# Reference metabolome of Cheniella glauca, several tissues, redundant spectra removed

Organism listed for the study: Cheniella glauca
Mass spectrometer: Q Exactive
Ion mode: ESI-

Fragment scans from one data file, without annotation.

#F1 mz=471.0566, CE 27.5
{"m_z": [235.0242, 123.0076, 166.9976, 163.0390, 191.0343, 119.0491, 207.0292, 223.0244, 135.0441, 145.0285, 95.0125, 169.0134, 59.0125, 154.9976, 125.0233, 271.0613, 179.0338, 83.0125, 151.0028, 147.0441, 151.0390, 168.0056, 111.0076, 117.0333, 245.0076, 107.0490, 173.0239, 71.0125, 123.0438, 201.0185, 139.0027, 193.0133, 189.0187, 192.0059, 251.0198, 55.0176], "intensity": [999, 992, 899, 855, 739, 647, 581, 547, 500, 383, 379, 374, 368, 363, 350, 350, 280, 233, 200, 187, 186, 180, 153, 152, 144, 139, 129, 126, 124, 124, 123, 112, 105, 103, 103, 102]}

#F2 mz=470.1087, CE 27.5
{"m_z": [283.0247, 470.1090, 323.0432, 255.0296, 324.0508, 294.0409, 266.0459, 432.1010, 285.0392, 239.0340, 227.0344, 284.0296, 286.0435, 297.0403, 430.0900, 307.0489, 256.0339, 267.0284, 269.0449, 306.0402, 308.0567, 295.0484, 151.0027, 228.0375, 268.0374, 281.0453, 211.0394, 325.0540, 183.0442, 241.0498, 296.0321, 240.0418, 107.0127, 163.0024, 278.0453, 443.0983], "intensity": [999, 887, 634, 565, 425, 270, 256, 201, 196, 178, 158, 158, 135, 133, 127, 109, 108, 96, 86, 77, 77, 63, 61, 54, 54, 54, 51, 45, 40, 36, 36, 34, 30, 29, 29, 29]}

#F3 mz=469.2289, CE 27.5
{"m_z": [409.2076, 263.1497, 59.0125, 101.0232, 71.0125, 85.0282, 73.0281, 113.0232, 83.0125, 161.0445, 410.2112, 99.0072, 125.0232, 264.1536, 89.0234, 55.0175, 72.9918, 143.0338, 151.0026, 169.0135, 57.0333, 87.0074, 95.0125, 123.0076, 97.0285, 145.0498, 81.0333], "intensity": [999, 842, 638, 584, 405, 257, 200, 182, 166, 119, 94, 83, 70, 61, 60, 47, 36, 36, 36, 36, 35, 35, 35, 28, 24, 23, 21]}

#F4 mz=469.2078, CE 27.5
{"m_z": [247.1337, 59.0125, 203.1435, 137.0962, 187.1123, 271.1340, 229.1232, 147.0807, 71.0125, 289.1454, 113.0232, 89.0231, 248.1377, 245.1540, 101.0231, 83.0127, 61.9869, 85.0282, 171.0804, 211.1336, 119.0339, 212.1368, 204.1470, 301.1442, 161.0450, 125.0230, 437.0513, 73.0282, 152.0103, 163.0386, 78.9576, 121.0648], "intensity": [999, 719, 412, 379, 274, 260, 169, 125, 107, 82, 74, 72, 59, 56, 53, 48, 47, 43, 35, 34, 33, 32, 30, 29, 27, 26, 24, 22, 22, 22, 21, 20]}

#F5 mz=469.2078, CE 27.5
{"m_z": [137.0961, 59.0125, 247.1336, 317.0663, 203.1433, 271.1342, 187.1120, 229.1227, 125.0234, 71.0125, 153.0186, 83.0125, 113.0233, 101.0232, 289.1447, 165.0183, 109.0284, 89.0233, 149.0235, 145.0287, 163.0389, 161.0447, 97.0282, 248.1374, 245.1550, 318.0691, 57.0331, 123.0442, 85.0283, 169.0128, 151.0032, 299.0551, 72.9918, 121.0651, 171.0810, 205.0496], "intensity": [999, 755, 687, 499, 341, 292, 282, 156, 151, 133, 98, 89, 87, 86, 82, 76, 70, 63, 60, 59, 58, 57, 55, 55, 52, 52, 50, 50, 49, 47, 44, 44, 43, 43, 43, 43]}

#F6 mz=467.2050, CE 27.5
{"m_z": [269.1757, 87.0439, 431.0979, 285.0393, 59.0125, 284.0335, 211.1335, 467.2004, 71.0125, 137.0235, 125.0234, 255.0286, 227.0348, 169.0135, 270.1790, 93.0333, 72.9917, 61.9870, 153.0184, 109.0283, 165.0185, 71.0684, 85.0283, 89.0232, 103.0022, 108.0203, 101.0232, 152.0103, 78.9579, 135.0440, 113.0231, 87.0080, 407.2626, 123.0074, 168.0048], "intensity": [999, 356, 152, 133, 118, 96, 79, 74, 68, 68, 61, 61, 58, 55, 53, 51, 45, 44, 40, 39, 37, 35, 34, 34, 32, 32, 31, 30, 26, 26, 24, 23, 23, 22, 20]}

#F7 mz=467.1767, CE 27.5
{"m_z": [59.0125, 73.0282, 323.1343, 71.0125, 101.0232, 467.1763, 57.0332, 365.1446, 89.0232, 125.0233, 113.0233, 83.0126, 99.0439, 123.0441, 169.0133, 161.0443, 85.0282, 119.0337, 405.1773, 113.0598, 79.0539, 81.0333, 95.0125, 153.0543, 58.0045, 324.1365, 313.0555, 72.9916, 97.0647, 366.1469, 123.0072, 55.0174, 69.0332, 141.0549, 263.0769, 143.0334], "intensity": [999, 564, 543, 508, 440, 415, 320, 318, 250, 190, 163, 155, 150, 150, 133, 115, 89, 88, 62, 55, 44, 41, 40, 40, 39, 38, 34, 30, 28, 27, 26, 25, 25, 24, 23, 22]}

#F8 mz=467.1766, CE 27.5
{"m_z": [323.1343, 59.0125, 467.1765, 101.0232, 73.0282, 365.1447, 71.0125, 89.0231, 57.0332, 99.0439, 113.0232, 161.0446, 83.0126, 119.0338, 405.1761, 123.0440, 85.0281, 324.1382, 125.0232, 366.1476, 113.0595, 141.0549, 131.0338, 179.0552, 79.0540, 97.0646, 323.1014, 263.0770, 143.0346, 161.0810, 72.9918, 95.0127, 149.0445, 153.0547, 58.0046, 81.0333], "intensity": [999, 915, 765, 645, 638, 623, 555, 356, 309, 208, 206, 199, 174, 150, 147, 138, 80, 73, 68, 52, 51, 48, 46, 43, 42, 42, 40, 39, 33, 29, 28, 28, 27, 26, 24, 21]}

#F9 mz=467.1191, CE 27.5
{"m_z": [169.0133, 467.1170, 125.0233, 59.0125, 153.0548, 313.0564, 323.1339, 152.0105, 123.0076, 108.0204, 71.0125, 423.0929, 365.1451, 107.0127, 101.0232, 151.0028, 73.0282, 109.0283, 113.0234, 89.0233, 153.0189, 315.0723, 57.0332, 168.0057, 139.0025, 123.0443, 85.0281, 83.0126, 95.0125, 138.0311, 140.0104, 161.0442, 119.0338, 193.9846, 69.0331, 111.0076], "intensity": [999, 892, 784, 263, 259, 255, 232, 225, 198, 195, 189, 167, 163, 161, 154, 148, 132, 97, 92, 88, 81, 79, 77, 77, 69, 58, 55, 52, 50, 50, 45, 44, 40, 40, 39, 34]}

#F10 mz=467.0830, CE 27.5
{"m_z": [153.0184, 467.0824, 169.0133, 125.0234, 313.0564, 151.0027, 59.0125, 71.0125, 83.0125, 101.0232, 323.1344, 166.9977, 73.0282, 109.0283, 107.0126, 123.0078, 407.1914, 211.0239, 89.0231, 113.0234, 139.0026, 57.0333, 365.1445, 111.0077, 161.0449, 85.0282, 168.0057, 261.1342, 271.0466, 137.0235, 123.0439, 68.9969, 154.0219, 99.0438, 177.0186, 439.0888], "intensity": [999, 934, 704, 543, 438, 250, 183, 168, 142, 136, 120, 91, 89, 80, 78, 71, 70, 68, 59, 59, 59, 57, 54, 50, 45, 43, 41, 40, 40, 39, 38, 36, 32, 29, 25, 25]}

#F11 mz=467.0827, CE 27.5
{"m_z": [467.0829, 255.0509, 72.9918, 165.0546, 137.0234, 161.0236, 311.0403, 317.0302, 125.0233, 193.0133, 93.0333, 103.0025, 151.0027, 417.0813, 177.0184, 433.0769, 179.0339, 178.9975, 267.0506, 193.0498, 123.0076, 59.0124, 197.0448, 163.0390, 149.0235, 135.0441, 165.0183, 146.9924, 107.0128, 289.0713, 109.0283, 299.0191, 133.0281, 271.0240, 123.0437, 107.0492], "intensity": [999, 892, 739, 738, 634, 628, 499, 499, 393, 358, 347, 330, 318, 295, 280, 279, 276, 271, 258, 257, 243, 242, 227, 224, 221, 217, 217, 203, 199, 198, 197, 189, 181, 179, 178, 168]}

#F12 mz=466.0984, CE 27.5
{"m_z": [152.0343, 313.0562, 169.0132, 466.0985, 125.0233, 122.0362, 123.0075, 107.0127, 151.0026, 314.0594, 71.0125, 153.0378], "intensity": [999, 642, 447, 342, 333, 128, 62, 55, 43, 42, 34, 29]}

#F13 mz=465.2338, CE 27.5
{"m_z": [101.0231, 71.0125, 59.0125, 89.0231, 271.0457, 169.0131, 113.0232, 211.0241, 85.0282, 161.0446, 125.0232, 179.0552, 119.0338, 73.0281, 465.2346, 83.0126, 123.0076, 168.0054, 143.0339, 72.9917, 99.0076, 95.0125, 107.0126, 97.0282, 151.0027, 55.0174, 140.0103, 87.0075, 139.0027, 221.0657, 58.0046, 57.0332, 111.0071, 263.0761, 135.0438, 131.0343], "intensity": [999, 958, 792, 662, 596, 478, 445, 420, 347, 335, 314, 268, 266, 223, 201, 169, 166, 107, 101, 92, 82, 79, 76, 74, 74, 66, 62, 58, 49, 49, 48, 45, 41, 41, 40, 39]}

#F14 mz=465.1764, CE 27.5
{"m_z": [465.1760, 271.0457, 169.0133, 211.0241, 125.0233, 59.0125, 101.0231, 71.0125, 123.0076, 89.0231, 168.0055, 85.0282, 140.0106, 151.0027, 113.0231, 107.0125, 161.0445, 139.0024, 83.0126, 73.0282, 119.0337, 179.0548, 111.0075, 95.0126, 272.0499, 124.0157, 141.0183, 72.9918, 143.0340, 241.0344, 55.0174, 99.0074, 135.0440, 97.0283, 331.0665, 136.9867], "intensity": [999, 948, 640, 628, 447, 294, 291, 278, 247, 170, 150, 106, 105, 105, 102, 100, 80, 79, 70, 62, 60, 60, 53, 47, 45, 34, 30, 29, 29, 28, 27, 27, 27, 26, 25, 22]}

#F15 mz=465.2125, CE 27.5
{"m_z": [258.1622, 135.0441, 259.1694, 174.0677, 421.2224, 164.0470, 175.0758, 301.1811, 284.0900, 189.0914, 465.2079, 71.0125, 165.0184, 161.0443, 101.0230, 136.0510, 59.0126, 137.0235, 85.0282, 113.0231, 160.0526, 319.2110, 125.0234, 152.9949, 107.0488, 73.0282, 159.0442, 273.1495, 291.1602], "intensity": [999, 574, 353, 245, 135, 88, 72, 67, 59, 58, 58, 56, 56, 55, 53, 47, 45, 44, 34, 34, 32, 32, 30, 27, 25, 24, 24, 24, 20]}

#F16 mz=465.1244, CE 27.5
{"m_z": [465.1242, 169.0134, 125.0231, 271.0462, 123.0077, 211.0242, 59.0124, 101.0231, 71.0124, 107.0127, 151.0027, 89.0229, 139.0025, 168.0057, 313.0573, 151.0601, 71.0918, 113.0233], "intensity": [999, 276, 166, 157, 122, 119, 72, 58, 55, 40, 40, 35, 31, 31, 28, 27, 24, 24]}

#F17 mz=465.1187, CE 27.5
{"m_z": [289.0717, 165.0184, 125.0234, 137.0234, 175.0392, 160.0157, 109.0284, 245.0816, 123.0440, 203.0708, 134.0363, 290.0749, 299.0919, 151.0389, 149.0232, 193.0499, 145.0286, 132.0207, 161.0236, 205.0499, 271.0612, 187.0394, 83.0125, 97.0283, 179.0338, 121.0285, 161.0596, 465.1198, 341.0660, 57.0332, 159.0448, 149.0595, 315.0879, 164.0099, 135.0445, 139.0390], "intensity": [999, 395, 312, 293, 293, 269, 204, 157, 139, 122, 100, 89, 81, 76, 74, 74, 72, 70, 69, 66, 65, 63, 59, 56, 56, 54, 54, 45, 44, 43, 40, 39, 38, 37, 35, 35]}

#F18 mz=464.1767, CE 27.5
{"m_z": [61.9870, 285.0410, 125.0232, 59.0125, 241.0508, 71.0126], "intensity": [999, 53, 48, 27, 21, 20]}

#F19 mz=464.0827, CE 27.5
{"m_z": [255.0506, 165.0547, 72.9918, 208.0246, 294.0614, 464.0824, 204.0659, 446.0717, 190.0138, 406.0536, 312.0721, 137.0232, 132.0443, 179.0343, 103.0023, 107.0489, 119.0490, 151.0027, 193.0492, 109.0281, 93.0331, 59.0124, 123.0074, 163.0031, 162.0187, 180.0294, 144.0441, 87.0075, 139.0023, 149.0596, 135.0438, 146.0598, 220.0605, 356.0778, 125.0232, 141.0181], "intensity": [999, 582, 512, 490, 436, 364, 290, 268, 236, 231, 197, 134, 132, 127, 126, 105, 104, 104, 99, 96, 95, 91, 88, 87, 82, 81, 80, 78, 78, 77, 73, 72, 72, 71, 70, 70]}

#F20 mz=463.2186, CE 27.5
{"m_z": [59.0125, 89.0232, 403.1970, 71.0126, 101.0231, 255.0501, 113.0232, 119.0337, 72.9917, 165.0543, 241.1439, 161.0444, 208.0246, 179.0556, 299.9916, 119.0491, 139.0755, 301.0359, 446.0731, 123.0081, 85.0281, 169.0131, 301.0024, 87.0076, 139.0025, 125.0234, 312.0742, 95.0127, 294.0618, 111.0075, 135.0437, 143.0339, 406.0553, 163.0385, 204.0651, 93.0334], "intensity": [999, 503, 501, 434, 282, 250, 238, 233, 209, 200, 177, 153, 132, 127, 127, 112, 111, 99, 95, 88, 87, 77, 77, 75, 74, 73, 71, 69, 69, 61, 55, 53, 51, 49, 49, 48]}

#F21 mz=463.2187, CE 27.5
{"m_z": [183.1382, 463.2182, 227.1283, 253.0925, 59.0125, 165.1276, 71.0125, 184.1416, 101.0232, 89.0232, 113.0234, 161.0445, 209.1176], "intensity": [999, 628, 106, 88, 83, 79, 62, 59, 57, 48, 32, 21, 20]}

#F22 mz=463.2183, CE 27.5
{"m_z": [209.1177, 301.0713, 165.0184, 135.0441, 227.1286, 271.0246, 300.0268, 253.0926, 299.0193, 317.0298, 316.0219, 301.0350, 59.0125, 151.0027, 255.0297, 71.0125, 210.1207, 243.0293, 272.0312, 101.0231, 463.2171, 178.9979, 121.0285, 83.0489, 89.0232, 161.0451, 113.0233, 163.1121, 169.0136, 85.0280, 227.0353, 302.0751, 109.0284, 125.0234, 73.0283, 139.0026], "intensity": [999, 257, 203, 194, 193, 186, 173, 152, 141, 135, 119, 113, 72, 62, 62, 61, 52, 48, 46, 45, 45, 44, 43, 41, 39, 33, 28, 28, 28, 26, 25, 24, 22, 22, 21, 21]}

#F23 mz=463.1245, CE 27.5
{"m_z": [301.0341, 301.0704, 165.0184, 135.0441, 151.0027, 300.0272, 121.0284, 271.0247, 445.0775, 178.9978, 79.0177, 302.0374, 107.0126, 65.0019, 302.0739, 255.0296, 139.0390, 299.0200, 189.0188, 317.0304, 149.0237, 243.0295, 316.0229, 166.0215, 109.0280, 273.0389, 83.0123, 63.0225, 59.0123, 136.0470, 272.0280], "intensity": [999, 852, 713, 631, 315, 217, 178, 149, 144, 134, 76, 75, 73, 67, 66, 61, 53, 40, 35, 35, 34, 31, 31, 29, 26, 25, 24, 23, 21, 20, 20]}

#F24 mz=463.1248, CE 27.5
{"m_z": [165.0184, 135.0441, 301.0715, 121.0284, 463.1246, 79.0176, 302.0747, 139.0389, 65.0019, 166.0217, 136.0476, 301.1497, 300.0262, 59.0124, 97.0283, 271.0236], "intensity": [999, 850, 841, 221, 201, 121, 55, 50, 43, 38, 31, 31, 25, 23, 22, 21]}

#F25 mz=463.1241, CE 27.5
{"m_z": [463.1244, 169.0133, 125.0233, 131.0492, 313.0563, 59.0125, 123.0076, 149.0597, 151.0026, 107.0126, 403.1966, 71.0125, 101.0231, 130.0414, 209.1178, 139.0027, 85.0281, 168.0056, 113.0233, 119.0489, 89.0231, 111.0075, 95.0126, 301.0338, 141.0178, 300.0266, 140.0102, 161.0443, 163.0390, 271.0243, 83.0125, 126.0267, 79.0175, 241.0347, 165.0547, 96.9588], "intensity": [999, 634, 512, 245, 214, 165, 157, 140, 111, 104, 101, 85, 73, 64, 59, 42, 39, 39, 37, 36, 35, 30, 29, 29, 27, 27, 26, 25, 23, 23, 21, 20, 19, 19, 18, 17]}

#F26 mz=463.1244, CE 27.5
{"m_z": [463.1244, 169.0133, 125.0233, 131.0491, 313.0561, 149.0597, 123.0076, 151.0027, 107.0126, 130.0414, 139.0026, 71.0125, 140.0106, 168.0053, 59.0126, 111.0075, 170.0168, 101.0232, 113.0231, 273.0772, 95.0125, 141.0184, 301.0347, 69.0332, 83.0124, 271.0245, 300.0267], "intensity": [999, 595, 474, 237, 186, 143, 133, 88, 80, 76, 42, 36, 33, 30, 25, 23, 18, 17, 16, 16, 14, 14, 14, 13, 13, 13, 13]}

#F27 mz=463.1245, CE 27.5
{"m_z": [301.0341, 301.0704, 165.0184, 135.0441, 151.0027, 300.0272, 121.0284, 271.0247, 445.0775, 178.9978, 79.0177, 302.0374, 107.0126, 65.0019, 302.0739, 255.0296, 139.0390, 299.0200, 189.0188, 317.0304, 149.0237, 243.0295, 316.0229, 166.0215, 109.0280, 273.0389, 83.0123, 63.0225, 59.0123, 136.0470, 272.0280], "intensity": [999, 852, 713, 631, 315, 217, 178, 149, 144, 134, 76, 75, 73, 67, 66, 61, 53, 40, 35, 35, 34, 31, 31, 29, 26, 25, 24, 23, 21, 20, 20]}

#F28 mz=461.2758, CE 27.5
{"m_z": [59.0125, 401.2542, 71.0126, 101.0233, 89.0231, 161.0446, 113.0232, 119.0338, 85.0282, 402.2567, 73.0282], "intensity": [999, 204, 80, 80, 75, 51, 42, 35, 29, 26, 22]}

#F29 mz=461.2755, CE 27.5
{"m_z": [59.0125, 401.2541, 71.0125, 101.0232, 161.0443, 72.9918, 161.0966, 113.0232, 93.0330, 165.0550, 73.0283, 85.0281, 402.2566, 107.0491, 99.0076, 89.0233, 152.9952, 225.1135, 179.0343, 193.0502, 255.0519, 135.0444, 255.1153], "intensity": [999, 207, 94, 84, 65, 55, 46, 43, 42, 42, 35, 34, 34, 32, 27, 26, 26, 25, 22, 22, 21, 20, 20]}

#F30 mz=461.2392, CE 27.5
{"m_z": [59.0125, 101.0232, 71.0125, 89.0231, 163.0603, 205.0710, 73.0282, 103.0389, 119.0339, 85.0282, 143.0340, 131.0339, 87.0075, 113.0232, 115.0389, 145.0497, 72.9918, 83.0125, 58.0047, 87.0438, 125.0233, 179.0553, 127.0392, 165.0549, 69.0333, 95.0127, 161.0447, 265.0933], "intensity": [999, 634, 530, 516, 500, 368, 313, 230, 219, 183, 170, 139, 122, 116, 76, 73, 60, 49, 46, 46, 40, 36, 25, 22, 20, 20, 20, 20]}
